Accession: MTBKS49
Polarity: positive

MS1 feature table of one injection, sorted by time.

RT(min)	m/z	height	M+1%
3.32	467.072	1.4e2	36
3.32	381.138	1.2e2	22
3.32	998.102	1.0e2	-
3.32	472.077	9.0e1	-
3.32	1000.104	8.2e1	-
3.32	218.118	7.7e1	-
3.32	184.115	7.2e1	-
3.32	252.969	6.6e1	-
3.32	546.020	6.1e1	47
3.32	712.099	4.9e1	-
3.32	235.096	4.3e1	-
3.33	304.006	5.4e1	-
3.33	189.050	3.7e1	-
3.33	706.100	3.5e1	-
3.34	502.985	1.1e2	-
3.34	425.033	6.5e1	-
3.34	351.101	4.9e1	-
3.34	510.983	4.4e1	-
3.35	508.983	1.2e2	-
3.35	422.021	8.8e1	44
3.36	342.995	3.7e1	-
3.37	235.983	5.9e1	-
3.40	140.953	7.4e1	-
3.41	147.936	6.7e1	-
3.41	382.838	4.1e1	-
3.42	149.934	6.1e1	-
3.42	116.964	4.4e1	-
3.43	140.993	1.1e2	-
3.47	130.968	5.4e1	-
3.48	100.959	3.9e1	-
3.48	382.836	3.8e1	-
3.51	145.955	1.2e2	13
3.51	119.959	3.5e1	-
3.51	380.843	3.5e1	-
3.52	137.964	6.8e1	-
3.53	142.990	5.1e1	-
3.53	383.838	3.5e1	-
3.55	182.960	5.2e1	-
3.55	382.841	3.7e1	-
3.56	130.159	7.7e1	-
3.56	133.977	3.6e1	-
3.56	135.972	3.4e1	-
3.58	182.964	6.0e1	-
3.59	130.967	5.2e1	-
3.60	116.962	3.6e1	-
3.63	114.960	5.4e1	-
3.64	154.967	8.3e1	-
3.64	140.952	8.1e1	-
3.64	229.152	5.8e1	-
3.64	177.055	4.3e1	-
3.65	111.018	1.4e2	-
3.65	145.954	1.3e2	-
3.65	112.016	6.0e1	-
3.65	149.025	3.8e1	-
3.66	140.995	9.9e1	-
3.68	186.969	1.2e2	-
3.68	651.086	1.2e2	-
3.68	198.113	8.4e1	-
3.68	769.675	4.1e1	-
3.69	440.147	1.2e2	-
3.69	530.060	1.1e2	-
3.69	648.083	3.9e1	-
3.70	147.935	8.0e1	-
3.71	380.836	3.5e1	-
3.71	383.843	3.5e1	-
3.72	194.062	4.2e1	-
3.73	507.990	7.3e1	-
3.73	350.115	4.4e1	-
3.73	509.990	4.2e1	-
3.73	176.058	3.6e1	-
3.74	479.992	1.2e2	-
3.74	177.053	4.6e1	-
3.74	481.988	4.3e1	-
3.74	182.064	3.4e1	-
3.77	207.063	1.3e2	-
3.77	386.117	3.8e1	-
3.81	469.157	1.4e2	37
3.81	487.187	3.6e1	-
3.81	456.147	1.5e2	-
3.81	263.542	6.6e1	-
3.81	128.950	4.9e1	-
3.82	328.028	1.1e2	-
3.82	304.005	5.0e1	-
3.82	341.035	3.8e1	-
3.83	233.085	9.3e1	-
3.86	877.196	8.5e1	-
3.86	455.040	7.5e1	-
3.86	479.076	4.4e1	-
3.86	453.037	4.2e1	-
3.86	397.109	4.1e1	-
3.86	508.990	3.8e1	-
3.86	506.989	3.5e1	-
3.86	715.062	3.5e1	-
3.86	218.050	3.4e1	-
3.86	431.110	1.4e2	-
3.86	177.073	1.1e2	-
3.86	558.189	9.9e1	-
3.86	219.057	7.7e1	-
3.86	415.113	7.5e1	-
3.86	380.101	7.5e1	-
